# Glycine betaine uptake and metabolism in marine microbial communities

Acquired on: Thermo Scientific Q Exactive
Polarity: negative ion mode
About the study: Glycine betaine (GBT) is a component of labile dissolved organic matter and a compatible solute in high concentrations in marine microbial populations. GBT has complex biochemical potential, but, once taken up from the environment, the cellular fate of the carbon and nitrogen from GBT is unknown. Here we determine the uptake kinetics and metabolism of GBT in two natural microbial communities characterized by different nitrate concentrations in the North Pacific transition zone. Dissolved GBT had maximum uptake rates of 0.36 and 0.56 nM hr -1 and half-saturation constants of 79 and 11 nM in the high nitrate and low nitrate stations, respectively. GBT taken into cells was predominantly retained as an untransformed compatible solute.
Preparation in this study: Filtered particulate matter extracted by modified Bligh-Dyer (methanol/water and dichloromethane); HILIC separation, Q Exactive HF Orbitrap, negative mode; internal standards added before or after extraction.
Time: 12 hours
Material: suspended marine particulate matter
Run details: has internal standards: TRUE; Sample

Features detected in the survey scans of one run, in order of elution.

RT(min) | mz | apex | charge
16.93 | 164.0457 | 1.5e5 | -
16.93 | 174.0777 | 1.3e5 | -
16.93 | 128.0342 | 1.2e5 | -
16.93 | 135.0302 | 1.1e5 | -
16.95 | 60.8695 | 7.5e5 | -
16.95 | 134.0714 | 1.7e5 | -
16.95 | 129.0911 | 1.5e5 | -
16.95 | 161.0824 | 1.3e5 | -
16.96 | 162.9591 | 1.2e5 | -
16.96 | 256.9468 | 1.1e5 | -
16.96 | 134.9809 | 7.9e4 | -
16.98 | 272.9244 | 1.4e5 | -
16.99 | 227.8981 | 2.2e5 | -
16.99 | 123.9009 | 1.1e5 | -
17.01 | 346.8763 | 1.1e5 | -
17.01 | 137.9394 | 8.7e4 | -
17.02 | 69.0082 | 2.3e5 | -
17.02 | 120.0191 | 1.8e5 | -
17.05 | 60.9833 | 1.1e6 | -
17.05 | 265.9101 | 2.0e5 | -
17.05 | 61.0367 | 1.4e5 | -
17.05 | 101.0344 | 9.4e4 | -
17.07 | 289.8971 | 1.0e5 | -
17.09 | 60.8695 | 6.6e5 | -
17.09 | 60.9792 | 2.2e5 | -
17.09 | 112.9980 | 1.6e5 | -
17.10 | 72.9918 | 1.1e5 | -
17.13 | 201.0776 | 1.9e5 | -
17.13 | 166.0535 | 1.5e5 | -
17.15 | 68.0129 | 1.1e6 | -
17.15 | 148.0506 | 1.0e6 | -
17.15 | 122.0348 | 9.6e5 | -
17.15 | 131.0353 | 9.4e5 | -
17.15 | 134.0350 | 9.2e5 | -
17.15 | 108.0191 | 8.2e5 | -
17.15 | 175.0617 | 7.0e5 | -
17.15 | 124.0505 | 7.0e5 | -
17.15 | 157.0510 | 6.5e5 | -
17.15 | 90.0085 | 6.2e5 | -
17.15 | 187.0618 | 4.6e5 | -
17.15 | 67.0290 | 3.3e5 | -
17.15 | 150.0300 | 2.0e5 | -
17.15 | 123.0189 | 2.0e5 | -
17.15 | 174.0665 | 1.7e5 | -
17.15 | 183.0669 | 1.7e5 | -
17.15 | 139.0503 | 1.6e5 | -
17.16 | 100.0392 | 1.7e5 | -
17.16 | 227.8956 | 1.6e5 | -
17.16 | 253.9024 | 1.5e5 | -
17.16 | 61.0057 | 1.5e5 | -
17.16 | 88.0028 | 1.2e5 | -
17.20 | 247.9119 | 1.0e5 | -
17.21 | 61.0014 | 5.7e5 | -
17.21 | 61.0270 | 2.9e5 | -
17.21 | 61.0367 | 1.8e5 | -
17.23 | 80.0105 | 1.3e5 | -
17.24 | 61.0087 | 2.1e5 | -
17.26 | 60.9827 | 7.5e5 | -
17.26 | 93.0334 | 3.7e5 | -
17.26 | 138.0187 | 1.2e5 | -
17.27 | 60.9667 | 1.1e6 | -
17.27 | 210.0590 | 2.4e5 | -
17.29 | 130.0400 | 1.1e6 | -
17.29 | 150.0663 | 1.1e6 | -
17.29 | 159.0668 | 1.0e6 | -
17.29 | 105.0446 | 9.6e5 | -
17.29 | 118.0399 | 9.4e5 | -
17.29 | 124.0505 | 9.4e5 | -
17.29 | 123.0553 | 9.2e5 | -
17.29 | 110.0348 | 8.6e5 | -
17.29 | 65.9972 | 8.0e5 | -
17.29 | 93.0082 | 7.8e5 | -
17.29 | 111.0552 | 7.6e5 | -
17.29 | 149.0460 | 7.4e5 | -
17.29 | 186.0778 | 6.7e5 | -
17.29 | 97.0395 | 6.7e5 | -
17.29 | 172.0621 | 6.7e5 | -
17.29 | 98.0235 | 6.3e5 | -
17.29 | 125.0345 | 6.2e5 | -
17.29 | 177.0774 | 6.1e5 | -
17.29 | 138.0662 | 5.9e5 | -
17.29 | 202.0730 | 5.6e5 | -
17.29 | 164.0457 | 5.6e5 | -
17.29 | 152.0456 | 5.5e5 | -
17.29 | 161.0460 | 5.4e5 | -
17.29 | 94.0035 | 5.3e5 | -
17.29 | 111.0189 | 5.1e5 | -
17.29 | 116.0243 | 4.7e5 | -
17.29 | 137.0346 | 4.5e5 | -
17.29 | 198.0780 | 4.5e5 | -
17.29 | 173.0461 | 4.5e5 | -
17.29 | 119.0240 | 4.3e5 | -
17.29 | 144.0557 | 4.2e5 | -
17.29 | 135.0554 | 4.2e5 | -
17.29 | 184.0622 | 3.9e5 | -
17.29 | 67.0290 | 3.9e5 | -
17.29 | 133.0397 | 3.8e5 | -
17.29 | 113.0345 | 3.7e5 | -
17.29 | 146.0714 | 3.7e5 | -
17.29 | 138.0299 | 3.7e5 | -
17.29 | 140.0454 | 3.4e5 | -
17.29 | 114.0185 | 3.3e5 | -
17.29 | 205.0726 | 3.2e5 | -
17.29 | 108.0555 | 3.2e5 | -
17.29 | 160.0620 | 3.1e5 | -
17.29 | 120.0192 | 3.0e5 | -
17.29 | 179.0567 | 3.0e5 | -
17.29 | 191.0569 | 3.0e5 | -
17.29 | 127.0502 | 3.0e5 | -
17.29 | 89.0133 | 3.0e5 | -
17.29 | 134.0713 | 2.9e5 | -
17.29 | 139.0503 | 2.9e5 | -
17.29 | 200.0573 | 2.8e5 | -
17.29 | 96.0556 | 2.8e5 | -
17.29 | 117.0191 | 2.7e5 | -
17.29 | 204.0887 | 2.7e5 | -
17.29 | 161.0824 | 2.7e5 | -
17.29 | 193.0725 | 2.6e5 | -
17.29 | 188.0571 | 2.5e5 | -
17.29 | 164.0821 | 2.5e5 | -
17.29 | 255.1000 | 2.4e5 | -
17.29 | 191.0933 | 2.4e5 | -
17.29 | 178.0615 | 2.4e5 | -
17.29 | 94.0286 | 2.4e5 | -
17.29 | 200.0937 | 2.4e5 | -
17.29 | 185.0825 | 2.3e5 | -
17.29 | 112.0392 | 2.3e5 | -
17.29 | 159.0304 | 2.1e5 | -
17.29 | 203.0934 | 2.0e5 | -
17.29 | 162.0776 | 2.0e5 | -
17.29 | 225.0891 | 1.9e5 | -
17.29 | 126.0298 | 1.7e5 | -
17.29 | 211.0735 | 1.6e5 | -
17.29 | 151.0504 | 1.6e5 | -
17.29 | 151.0616 | 1.6e5 | -
17.29 | 192.0773 | 1.5e5 | -
17.29 | 176.0459 | 1.4e5 | -
17.29 | 101.0344 | 1.3e5 | -
17.31 | 157.0511 | 1.0e6 | -
17.31 | 171.0668 | 9.3e5 | -
17.31 | 175.0618 | 8.8e5 | -
17.31 | 162.0665 | 8.1e5 | -
17.31 | 133.0509 | 7.8e5 | -
17.31 | 121.0396 | 6.8e5 | -
17.31 | 147.0667 | 6.3e5 | -
17.31 | 189.0775 | 5.6e5 | -
17.31 | 187.0619 | 5.4e5 | -
17.31 | 146.0350 | 4.9e5 | -
17.31 | 160.0508 | 4.7e5 | -
17.31 | 190.0729 | 4.4e5 | -
17.31 | 173.0824 | 3.7e5 | -
17.31 | 166.0614 | 3.6e5 | -
17.31 | 201.0777 | 3.4e5 | -
17.31 | 174.0666 | 2.4e5 | -
17.31 | 228.0889 | 2.2e5 | -
17.32 | 81.0446 | 9.8e5 | -
17.32 | 108.0191 | 9.7e5 | -
17.32 | 95.0239 | 9.1e5 | -
17.32 | 90.0085 | 9.0e5 | -
17.32 | 82.0398 | 8.6e5 | -
17.32 | 99.0188 | 4.6e5 | -
17.32 | 74.0235 | 4.4e5 | -
17.32 | 69.0082 | 4.2e5 | -
17.32 | 150.0300 | 3.5e5 | -
17.32 | 158.0464 | 2.8e5 | -
17.32 | 147.0303 | 2.8e5 | -
17.32 | 210.0780 | 2.8e5 | -
17.32 | 174.0777 | 2.7e5 | -
17.32 | 135.0302 | 2.6e5 | -
17.32 | 135.0666 | 2.1e5 | -
17.32 | 96.0079 | 2.0e5 | -
17.32 | 230.1046 | 1.9e5 | -
17.32 | 169.0512 | 1.8e5 | -
17.32 | 196.0623 | 1.7e5 | -
17.32 | 72.9919 | 1.6e5 | -
17.32 | 183.0669 | 1.5e5 | -
17.32 | 63.9994 | 1.4e5 | -
17.32 | 171.1383 | 1.3e5 | -
17.32 | 203.0568 | 1.1e5 | -
17.34 | 181.0723 | 9.8e4 | -
17.35 | 60.8695 | 7.6e5 | -
17.35 | 216.0888 | 3.3e5 | -
17.35 | 119.0603 | 1.4e5 | -
17.37 | 61.0266 | 2.7e5 | -
17.37 | 213.0891 | 1.9e5 | -
17.37 | 80.9156 | 1.5e5 | -
17.37 | 122.9664 | 9.5e4 | -
17.38 | 101.0232 | 1.1e5 | -
17.40 | 61.0358 | 3.2e5 | -
17.40 | 60.9565 | 3.1e5 | -
17.40 | 256.9111 | 2.4e5 | -
17.42 | 100.0028 | 1.4e5 | -
17.45 | 180.9573 | 3.9e5 | -
17.45 | 114.9351 | 2.0e5 | -
17.45 | 92.0494 | 1.7e5 | -
17.46 | 253.9027 | 1.7e5 | -
17.46 | 80.0105 | 1.4e5 | -
17.48 | 94.9919 | 1.3e5 | -
17.51 | 60.8696 | 6.4e5 | -
17.53 | 265.9103 | 1.7e5 | -
